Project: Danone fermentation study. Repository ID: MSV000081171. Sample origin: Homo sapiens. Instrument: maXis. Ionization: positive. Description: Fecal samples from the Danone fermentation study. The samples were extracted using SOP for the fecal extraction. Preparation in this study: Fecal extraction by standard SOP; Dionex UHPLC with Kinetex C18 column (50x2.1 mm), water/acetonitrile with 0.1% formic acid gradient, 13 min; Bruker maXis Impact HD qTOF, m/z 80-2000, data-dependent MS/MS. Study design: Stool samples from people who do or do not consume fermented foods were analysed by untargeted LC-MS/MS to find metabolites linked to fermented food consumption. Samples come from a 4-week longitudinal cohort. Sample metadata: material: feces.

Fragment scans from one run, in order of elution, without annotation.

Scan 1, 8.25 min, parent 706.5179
>25%: 233.1733 / 175.1320 / 117.0890 / 108.0855 / 365.1375 / 291.2179 / 262.1942 / 115.0736 / 204.1498 / 166.1269 / 137.1080. <25%: 703.4539 / 702.9623 / 703.5300 / 157.1223 / 651.3375 / 704.5400 / 296.0150.

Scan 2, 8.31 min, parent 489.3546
>25%: 489.3573 / 233.1144 / 487.3673. <25%: 235.1330 / 117.0921 / 109.0629 / 263.1922 / 411.3377 / 428.2648 / 411.3636 / 267.2676 / 187.1090 / 212.1338 / 236.1358 / 93.0682 / 234.1064 / 487.3120 / 235.0323.

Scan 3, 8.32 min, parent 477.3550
>25%: 477.3552. <25%: 420.2407 / 337.1032 / 210.1235 / 338.1006 / 165.0863 / 398.7367 / 111.1132 / 125.0923 / 112.1124 / 189.1644 / 199.0998 / 351.3063 / 462.4165 / 121.0964 / 439.3624 / 118.0942 / 250.1737.

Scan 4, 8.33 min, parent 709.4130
>25%: 709.4133 / 707.3962. <25%: 365.1346 / 117.0899 / 337.1028 / 707.4911 / 653.3537 / 579.2723 / 706.9681 / 652.3339 / 204.1582 / 175.1333 / 233.1758 / 706.4619 / 654.3443 / 393.2917 / 577.2699 / 115.0735.

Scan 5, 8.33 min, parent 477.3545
>25%: 477.3555. <25%: 81.0679 / 457.3687 / 137.1348 / 465.2318 / 459.3136 / 189.1530 / 207.1765 / 431.8434 / 443.3761 / 475.4466 / 215.1486 / 226.0589 / 235.1701 / 338.1089 / 86.0589 / 149.1265 / 190.1282.

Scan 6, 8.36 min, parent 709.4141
>25%: 709.4119 / 707.3937. <25%: 365.1370 / 653.3427 / 707.4940 / 337.1058 / 651.3361 / 87.0431 / 117.0868 / 654.3610 / 523.2183 / 579.2786 / 707.3122 / 99.0814 / 551.2846 / 597.2882 / 175.1271 / 707.2791.

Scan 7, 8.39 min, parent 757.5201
>25%: 757.5195. <25%: 755.5433 / 755.0411 / 175.1313 / 117.0898 / 505.3471 / 233.1714 / 447.2953 / 679.4685 / 186.1211 / 81.0299 / 273.1880 / 215.1430 / 313.2007 / 389.2489 / 746.5330 / 302.2083 / 621.4204.

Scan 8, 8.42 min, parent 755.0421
>25%: 755.0358 / 117.0911 / 447.2932 / 621.4188 / 563.3731 / 233.1725 / 175.1336. <25%: 389.2535 / 752.5609 / 273.1844 / 505.3340 / 331.2245 / 753.4893 / 679.4622 / 302.2070 / 186.1250 / 99.0796 / 737.4979.

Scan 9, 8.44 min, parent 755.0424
>25%: 755.0462 / 117.0900 / 175.1330 / 505.3350 / 389.2498. <25%: 302.2071 / 563.3793 / 679.4584 / 186.1245 / 447.2968 / 215.1454 / 621.4134 / 747.0269 / 99.0784 / 244.1670 / 752.5645 / 331.2108 / 737.4998.

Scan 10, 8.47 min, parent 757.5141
>25%: 757.5188. <25%: 755.0451 / 755.5462 / 563.3776 / 117.0894 / 505.3275 / 679.4545 / 273.1843 / 185.1159 / 302.2111 / 754.5406 / 447.2908 / 737.5073 / 389.2528 / 754.0345 / 746.5134 / 99.0814 / 233.1783.

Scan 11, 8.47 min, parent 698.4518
>25%: 698.4548 / 87.0424. <25%: 695.9756 / 696.4738 / 695.5328 / 676.4410 / 203.1210 / 200.1221 / 229.1439 / 696.5485 / 403.2326 / 417.2618 / 207.0303 / 193.1435 / 261.1750 / 292.1571 / 649.4178 / 183.1008.

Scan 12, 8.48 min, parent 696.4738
>25%: 696.4839 / 87.0422 / 693.5115 / 694.4951 / 203.1227. <25%: 229.1386 / 258.1666 / 117.0929 / 287.1945 / 675.9442 / 81.0298 / 200.1195 / 693.4473 / 646.4366 / 573.3750 / 311.2863 / 399.2467 / 476.2927.

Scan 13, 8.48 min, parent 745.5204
>25%: 117.0899 / 186.1264 / 175.1338 / 233.1736 / 447.2924 / 621.4203 / 115.0735 / 273.1876 / 244.1635 / 215.1430 / 101.0964 / 157.1197 / 389.2527 / 99.0792 / 505.3392 / 742.4988 / 185.1163 / 679.4562.

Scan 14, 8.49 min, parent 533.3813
>25%: 533.3800. <25%: 531.3745 / 282.2794 / 147.0394 / 281.2852 / 299.3159 / 143.1104 / 165.1333 / 495.3954 / 462.3747 / 151.1397 / 530.4340 / 325.2114 / 436.8516 / 515.4103 / 120.0860 / 496.3742 / 531.8198.

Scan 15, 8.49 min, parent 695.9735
>25%: 695.9741 / 87.0438 / 693.5200 / 693.4613 / 692.4831. <25%: 200.1294 / 175.1246 / 88.0474 / 694.4227 / 81.0328 / 338.1110 / 319.2158 / 693.3765 / 145.0879 / 261.1687 / 229.1424 / 117.0824 / 417.2510.

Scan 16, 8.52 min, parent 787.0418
>25%: 787.0375. <25%: 784.0622 / 785.0735 / 784.5657 / 117.0922 / 783.5931 / 175.1298 / 184.0727 / 785.5159 / 121.1038 / 783.5172 / 244.1669 / 302.2106 / 389.2398 / 505.3451 / 255.1546 / 99.0808 / 81.0326.

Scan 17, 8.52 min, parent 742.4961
>25%: 742.4952. <25%: 740.5190 / 117.0893 / 621.4219 / 244.1647 / 719.4895 / 389.2487 / 740.0153 / 740.4733 / 185.1177 / 505.3334 / 679.4553 / 429.3733 / 233.1715 / 175.1307 / 739.5438 / 87.0413 / 157.1232.

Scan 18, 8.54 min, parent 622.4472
>25%: 622.4441. <25%: 620.4294 / 619.3660 / 619.4116 / 117.0903 / 620.3641 / 620.4856 / 604.4457 / 569.9751 / 620.1064 / 274.1015 / 523.4117 / 211.1669 / 265.1790 / 544.4267 / 619.2795 / 162.0587 / 317.9377.

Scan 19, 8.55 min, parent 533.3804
>25%: 533.3814. <25%: 531.3872 / 282.2784 / 531.3218 / 530.4008 / 128.1057 / 162.9983 / 356.2277 / 83.0809 / 280.2726 / 407.3110 / 382.2041 / 286.7167 / 495.3801 / 518.2899 / 157.0898 / 192.1000 / 282.2243.

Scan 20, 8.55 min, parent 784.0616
>25%: 784.0677 / 588.5316 / 260.2380 / 780.4597 / 117.0897 / 750.5919 / 782.0923 / 781.5806 / 781.5092. <25%: 751.5879 / 215.1453 / 243.2081 / 175.1326 / 447.2957 / 621.4212 / 563.3813 / 606.5391 / 119.0824.

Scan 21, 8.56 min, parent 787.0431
>25%: 787.0438. <25%: 784.5681 / 784.0618 / 588.5369 / 260.2366 / 785.0685 / 750.5887 / 606.5444 / 302.2083 / 175.1302 / 447.2911 / 776.0559 / 328.3251 / 505.3348 / 563.3774 / 117.0887 / 244.1686 / 215.1457.

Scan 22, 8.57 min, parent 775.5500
>25%: 117.0898 / 175.1324 / 186.1236 / 215.1450 / 233.1734 / 273.1895 / 244.1650 / 99.0792 / 81.0289. <25%: 505.3343 / 563.3752 / 389.2526 / 447.2876 / 331.2328 / 679.4627 / 291.2151 / 621.4230 / 115.0740.

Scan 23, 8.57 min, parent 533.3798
>25%: 533.3802. <25%: 531.3734 / 530.4185 / 282.2789 / 477.3981 / 479.2901 / 251.1266 / 396.3605 / 530.2838 / 531.4814 / 275.1146 / 495.3945 / 458.3752 / 185.1517 / 307.1050 / 520.9449 / 95.8679 / 517.4706.

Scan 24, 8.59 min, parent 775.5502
>25%: 117.0899 / 175.1321 / 244.1665 / 215.1446 / 186.1226 / 273.1874 / 233.1742 / 302.2077 / 447.2954 / 389.2501 / 505.3323 / 331.2258. <25%: 563.3782 / 87.0422 / 737.5001 / 101.0944 / 115.0739 / 621.4186.

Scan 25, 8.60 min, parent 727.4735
>25%: 727.4720 / 725.5045 / 724.9951. <25%: 87.0432 / 337.1025 / 117.0890 / 704.4734 / 202.0942 / 401.2382 / 233.1757 / 724.5345 / 118.0903 / 175.1292 / 81.0293 / 725.1419 / 99.0820 / 724.4814 / 87.0230.

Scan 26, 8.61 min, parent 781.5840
>25%: 779.4523 / 117.0895 / 563.3807 / 505.3347 / 737.5032 / 447.2916 / 389.2526 / 175.1323 / 781.5821 / 621.4154 / 233.1762 / 186.1228 / 244.1662 / 215.1460 / 81.0290 / 115.0756. <25%: 679.4546 / 273.1841.

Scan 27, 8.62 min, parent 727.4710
>25%: 727.4733 / 724.9951 / 725.4959. <25%: 87.0442 / 203.1255 / 186.1283 / 337.1019 / 704.9703 / 229.1475 / 341.1985 / 200.1210 / 533.3407 / 725.9526 / 117.0873 / 724.4785 / 258.1628 / 365.1419 / 101.0976.

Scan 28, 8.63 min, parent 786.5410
>25%: 786.5401. <25%: 784.5643 / 784.0618 / 117.0901 / 563.3753 / 244.1635 / 621.4197 / 679.4597 / 447.2967 / 273.1871 / 331.2276 / 175.1318 / 215.1444 / 775.5514 / 99.0793 / 783.5828 / 186.1215 / 365.1373.

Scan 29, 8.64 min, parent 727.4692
>25%: 727.4727 / 725.4955 / 724.9945 / 87.0428. <25%: 117.0911 / 200.1239 / 337.1092 / 704.4699 / 309.2150 / 203.1281 / 707.4470 / 233.1739 / 229.1420 / 81.0317 / 258.1567 / 387.2344 / 704.9830 / 417.2556.

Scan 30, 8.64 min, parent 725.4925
>25%: 87.0419 / 725.4932 / 722.5140 / 723.5217 / 723.0186 / 117.0919 / 175.1312. <25%: 337.1170 / 145.0874 / 685.4463 / 287.6864 / 258.1595 / 319.2087 / 229.1372 / 603.3998 / 287.1818 / 291.8592 / 649.4041.

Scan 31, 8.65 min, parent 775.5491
>25%: 117.0907 / 215.1443 / 244.1642 / 273.1896 / 505.3339 / 99.0783 / 621.4199 / 186.1217 / 302.2063 / 101.0949 / 389.2529 / 175.1317 / 115.0743 / 563.3707 / 233.1770 / 447.2909 / 679.4604 / 772.0170.

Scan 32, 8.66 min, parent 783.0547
>25%: 365.1357 / 783.0614 / 679.4574 / 621.4185 / 175.1344 / 505.3372 / 215.1438 / 563.3810 / 737.5023 / 331.2206 / 233.1737 / 117.0896 / 337.1067 / 776.0621 / 389.2503 / 447.2938 / 273.1877 / 302.2071.

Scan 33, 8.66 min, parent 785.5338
>25%: 785.5316 / 365.1360. <25%: 117.0894 / 302.2070 / 783.5562 / 389.2554 / 783.0573 / 776.0497 / 505.3343 / 101.0937 / 175.1358 / 337.1059 / 273.1852 / 447.2921 / 331.2199 / 233.1744 / 679.4560 / 244.1626.

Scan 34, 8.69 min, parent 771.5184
>25%: 771.5178. <25%: 769.5460 / 769.0374 / 115.0743 / 87.0423 / 175.1333 / 233.1767 / 117.0883 / 750.5851 / 768.5278 / 748.5143 / 244.1638 / 101.0949 / 588.5297 / 737.5137 / 679.4506 / 186.1266 / 215.1386.

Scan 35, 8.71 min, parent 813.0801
>25%: 813.0833 / 117.0894 / 809.5895 / 809.4663 / 175.1311 / 810.6035 / 505.3361. <25%: 810.4684 / 447.2892 / 467.3142 / 337.1049 / 811.5165 / 795.5417 / 679.4600 / 233.1754 / 621.4107 / 101.0952 / 811.4703.

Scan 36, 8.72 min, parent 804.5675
>25%: 117.0896 / 175.1331 / 99.0781 / 215.1439 / 273.1856 / 244.1694. <25%: 447.2918 / 355.0282 / 233.1746 / 115.0755 / 302.2073 / 505.3318 / 802.5626 / 801.5480 / 101.0949 / 157.1200 / 621.4269 / 302.7066.

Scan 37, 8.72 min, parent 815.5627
>25%: 815.5619 / 813.5862. <25%: 813.0802 / 117.0885 / 355.0303 / 99.0789 / 389.2538 / 175.1277 / 244.1657 / 447.2897 / 233.1743 / 727.4277 / 621.4260 / 273.1861 / 679.4555 / 87.0420 / 505.3427 / 337.1081.

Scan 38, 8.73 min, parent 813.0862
>25%: 813.0856 / 117.0903. <25%: 737.4995 / 679.4551 / 233.1761 / 447.2902 / 505.3289 / 810.4515 / 175.1320 / 273.1868 / 355.0275 / 497.3275 / 244.1657 / 621.4250 / 563.3747 / 809.4666 / 81.0308 / 331.2094.

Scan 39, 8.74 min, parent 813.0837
>25%: 813.0829 / 117.0897. <25%: 563.3763 / 175.1309 / 389.2523 / 447.2916 / 621.4125 / 811.1108 / 233.1730 / 804.5672 / 99.0790 / 505.3402 / 244.1699 / 737.4980 / 679.4590 / 215.1440 / 273.1855 / 810.6146.

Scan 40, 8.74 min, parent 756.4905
>25%: 756.4960 / 337.1034 / 754.0211. <25%: 754.5176 / 87.0422 / 203.1274 / 338.1091 / 733.9961 / 445.2345 / 365.1385 / 475.2898 / 733.4936 / 175.1361 / 200.1217 / 229.1360 / 752.5051 / 598.5390 / 457.2672.

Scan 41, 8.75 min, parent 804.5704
>25%: 175.1313 / 117.0896 / 244.1648 / 273.1853 / 186.1243 / 215.1452 / 233.1726 / 563.3785 / 679.4605 / 389.2511 / 447.2940 / 621.4202 / 291.2151 / 115.0741 / 505.3354 / 355.0269 / 99.0791 / 737.5012.

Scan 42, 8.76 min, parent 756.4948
>25%: 756.4919 / 337.1034 / 754.5222. <25%: 754.0173 / 87.0420 / 338.1097 / 203.1246 / 365.1339 / 229.1450 / 81.0306 / 200.1191 / 733.9866 / 733.4918 / 753.5455 / 417.2349 / 261.1775 / 441.3035 / 661.4633.

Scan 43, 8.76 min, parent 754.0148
>25%: 754.0152 / 87.0433 / 337.1039 / 751.5347. <25%: 338.1070 / 733.4904 / 752.0394 / 229.1464 / 733.9894 / 117.0933 / 203.1292 / 115.0735 / 258.1656 / 285.2080 / 99.0774 / 359.1938 / 215.1450 / 256.1908.

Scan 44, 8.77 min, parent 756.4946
>25%: 756.4948 / 337.1044 / 754.0181. <25%: 754.5175 / 87.0433 / 338.1070 / 753.5581 / 733.4908 / 117.0890 / 417.2437 / 753.4855 / 229.1460 / 704.4725 / 733.9917 / 255.1499 / 365.1331 / 279.1950 / 258.1661.

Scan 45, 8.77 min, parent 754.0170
>25%: 754.0178 / 337.1042 / 87.0424 / 751.5387 / 752.0350. <25%: 338.1018 / 752.5135 / 203.1286 / 733.9969 / 750.5303 / 117.0899 / 291.2147 / 200.1203 / 115.0743 / 733.4857 / 261.1657 / 365.1399 / 229.1406.

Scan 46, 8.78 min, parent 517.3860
>25%: 517.3862 / 233.1142. <25%: 235.1318 / 515.3599 / 234.1171 / 101.0704 / 515.2619 / 415.3380 / 97.1066 / 229.1373 / 393.4629 / 177.1342 / 195.1341 / 207.1523 / 166.1299 / 211.1395 / 407.3117 / 515.4363.

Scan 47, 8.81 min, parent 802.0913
>25%: 117.0898 / 244.1661 / 99.0787 / 215.1437 / 563.3730 / 737.5026 / 186.1229 / 233.1754 / 175.1312 / 621.4166 / 389.2527 / 447.2931 / 101.0948 / 679.4599 / 505.3363 / 795.5428 / 800.5281 / 157.1206.

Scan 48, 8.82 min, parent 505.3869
>25%: 505.3859. <25%: 503.2848 / 502.4232 / 457.2711 / 502.3548 / 282.2807 / 503.3533 / 365.1345 / 90.9791 / 411.0998 / 103.8738 / 284.3313 / 432.7472 / 475.1094 / 458.2830 / 258.2044 / 337.1157 / 121.0244.

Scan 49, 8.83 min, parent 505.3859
>25%: 505.3855. <25%: 503.2795 / 503.4226 / 502.4263 / 365.1309 / 503.1334 / 503.3551 / 82.8932 / 294.2210 / 458.2783 / 176.9895 / 178.1195 / 396.4317 / 89.0569 / 502.3684 / 503.2107 / 131.0897 / 154.0869.

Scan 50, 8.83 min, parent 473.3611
>25%: 473.3624 / 471.3322. <25%: 429.3793 / 191.1031 / 430.3715 / 411.3551 / 470.3835 / 175.1441 / 121.0642 / 219.2077 / 337.1025 / 217.1651 / 471.2823 / 308.1115 / 295.2197 / 80.9486 / 251.1398 / 470.4693.

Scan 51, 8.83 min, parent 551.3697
>25%: 551.3701. <25%: 549.4083 / 548.3660 / 273.1853 / 298.3470 / 101.0672 / 233.1789 / 549.7406 / 159.1160 / 447.2852 / 279.1946 / 535.5315 / 115.9642 / 484.8096 / 299.3451 / 505.3238 / 214.1361 / 263.1569.

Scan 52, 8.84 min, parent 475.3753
>25%: 473.3622 / 475.3731 / 191.1054. <25%: 365.1703 / 472.3310 / 192.1047 / 473.2880 / 473.4940 / 309.1015 / 355.7756 / 121.0989 / 125.0630 / 389.3271 / 427.2709 / 153.0002 / 192.0498 / 418.3173 / 191.0611.

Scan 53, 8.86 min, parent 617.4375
>25%: 617.4393. <25%: 333.1665 / 615.4164 / 117.0913 / 615.4676 / 615.5880 / 310.3089 / 334.1753 / 121.0986 / 371.2202 / 527.3496 / 573.3649 / 606.4914 / 272.2545 / 585.5093 / 162.1325 / 175.1349 / 215.1218.

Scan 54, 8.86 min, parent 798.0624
>25%: 175.1324 / 798.0651 / 117.0881 / 99.0807 / 87.0421 / 795.5885 / 795.5532 / 233.1710 / 794.5029 / 157.1235 / 365.1353 / 777.5264 / 115.0727 / 389.2510 / 778.0430 / 796.5506 / 795.0366. <25%: 108.0862.

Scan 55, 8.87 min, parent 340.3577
>25%: 340.3573. <25%: 338.1070 / 163.0739 / 338.3437 / 337.1174 / 81.0682 / 228.2404 / 321.3182 / 112.0755 / 149.1310 / 100.0702 / 88.0743 / 316.2627 / 164.0696 / 212.2044 / 200.2037 / 135.1123 / 279.0531.

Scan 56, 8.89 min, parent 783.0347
>25%: 783.0380 / 87.0421. <25%: 780.5639 / 781.0546 / 779.5167 / 117.0899 / 762.5129 / 203.1294 / 233.1726 / 763.5170 / 779.5584 / 763.0160 / 81.0312 / 533.3233 / 145.0857 / 779.0275 / 781.5201 / 258.1706.

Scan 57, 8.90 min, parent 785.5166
>25%: 785.5143 / 783.0355 / 783.5382. <25%: 87.0422 / 763.0186 / 762.5074 / 203.1233 / 258.1627 / 200.1212 / 261.1712 / 365.1346 / 101.0948 / 733.9868 / 81.0311 / 475.2803 / 233.1738 / 287.1803 / 782.9667.

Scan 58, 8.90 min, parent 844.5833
>25%: 844.5823. <25%: 842.1031 / 842.6107 / 841.5814 / 175.1324 / 99.0788 / 117.0905 / 365.1327 / 389.2502 / 679.4614 / 737.4997 / 621.4199 / 360.2533 / 563.3751 / 738.4937 / 81.0291 / 233.1753 / 291.2130.

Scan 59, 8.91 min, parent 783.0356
>25%: 783.0403 / 87.0430. <25%: 781.0591 / 203.1274 / 762.5136 / 780.5656 / 763.0167 / 779.5118 / 763.5101 / 287.1815 / 781.5016 / 200.1185 / 417.2497 / 117.0888 / 780.5060 / 145.0830 / 365.1385 / 233.1738.

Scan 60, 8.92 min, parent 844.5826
>25%: 844.5839. <25%: 842.1032 / 842.6044 / 117.0907 / 563.3784 / 679.4646 / 447.2908 / 389.2485 / 505.3349 / 215.1432 / 795.5400 / 621.4062 / 186.1207 / 841.5897 / 233.1725 / 81.0298 / 737.5040 / 175.1316.
